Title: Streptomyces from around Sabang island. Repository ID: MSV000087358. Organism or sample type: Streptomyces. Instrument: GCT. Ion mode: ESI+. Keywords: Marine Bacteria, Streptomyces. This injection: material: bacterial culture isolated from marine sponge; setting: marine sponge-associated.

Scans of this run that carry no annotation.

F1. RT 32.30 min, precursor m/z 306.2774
M/Z: 95.0766 149.0269 196.2095 237.1133 260.1667 262.1565 264.1852 288.1638 291.1110 304.2086
I(rel): 30.1 22.6 28.1 35.6 26.7 41.1 22.6 24.0 33.6 100.0

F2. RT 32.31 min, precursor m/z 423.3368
M/Z: 421.3072 423.3379
I(rel): 1.2 100.0

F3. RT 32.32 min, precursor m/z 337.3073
M/Z: 92.9840 279.0959 295.1909 303.1341 313.2026 319.0997 321.2142 321.3015 335.2621 337.3063
I(rel): 1.3 1.4 1.5 1.7 1.3 1.7 1.9 1.3 5.1 100.0

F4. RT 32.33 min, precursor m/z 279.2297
M/Z: 97.0984 106.0767 121.0297 123.9801 127.0696 139.0056 141.9886 149.0225 150.0238 254.9955
I(rel): 16.7 17.1 44.6 14.1 13.4 17.7 17.4 100.0 14.1 12.5

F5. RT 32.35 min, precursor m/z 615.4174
M/Z: 295.1924 313.2032 331.2126 551.4261 612.4049 613.4221 613.6150 613.8896 615.4224
I(rel): 0.8 1.4 1.1 1.0 0.7 7.0 1.1 0.6 100.0

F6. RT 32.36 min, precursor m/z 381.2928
M/Z: 105.0636 109.1009 131.0763 301.1335 321.2009 331.2086 347.2428 349.2666 350.2579 379.2954
I(rel): 23.8 14.7 17.1 70.9 15.2 22.0 16.6 73.1 13.9 100.0

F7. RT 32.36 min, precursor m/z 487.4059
M/Z: 135.1111 295.2124 397.3425 429.3703 433.2083 469.3419 484.3204 484.4953 485.3757 487.4055
I(rel): 0.7 0.7 0.8 0.8 0.7 0.8 0.7 0.7 30.3 100.0

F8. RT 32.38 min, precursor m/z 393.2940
M/Z: 91.0483 95.0820 105.0670 117.0655 131.0862 145.1025 335.2413 361.2721 391.2837 393.2931
I(rel): 6.4 6.2 19.5 10.7 6.4 6.5 6.3 8.9 28.1 100.0

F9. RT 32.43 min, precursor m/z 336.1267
M/Z: 95.0581 100.0185 104.0461 105.0507 110.0583 111.0607 127.0302 128.0333 230.0739 334.2545
I(rel): 8.8 89.7 47.0 11.3 45.0 12.0 100.0 12.8 12.0 18.7

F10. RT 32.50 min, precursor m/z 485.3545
M/Z: 341.2288 383.2820 482.4773 483.3586 485.3600
I(rel): 0.7 0.5 0.6 3.2 100.0

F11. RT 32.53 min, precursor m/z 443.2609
M/Z: 323.2249 324.2273 341.2345 342.2381 359.2470 360.2474 377.2630 397.2625 415.2715 441.3533
I(rel): 34.3 6.9 100.0 18.5 63.4 9.5 3.1 17.1 10.6 66.6

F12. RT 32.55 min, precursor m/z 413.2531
M/Z: 107.0896 301.1435 302.1446 333.2962 337.2908 341.2552 359.2663 367.2965 395.3678 411.3261
I(rel): 5.6 100.0 11.9 4.2 4.9 12.7 4.3 4.8 7.0 45.5
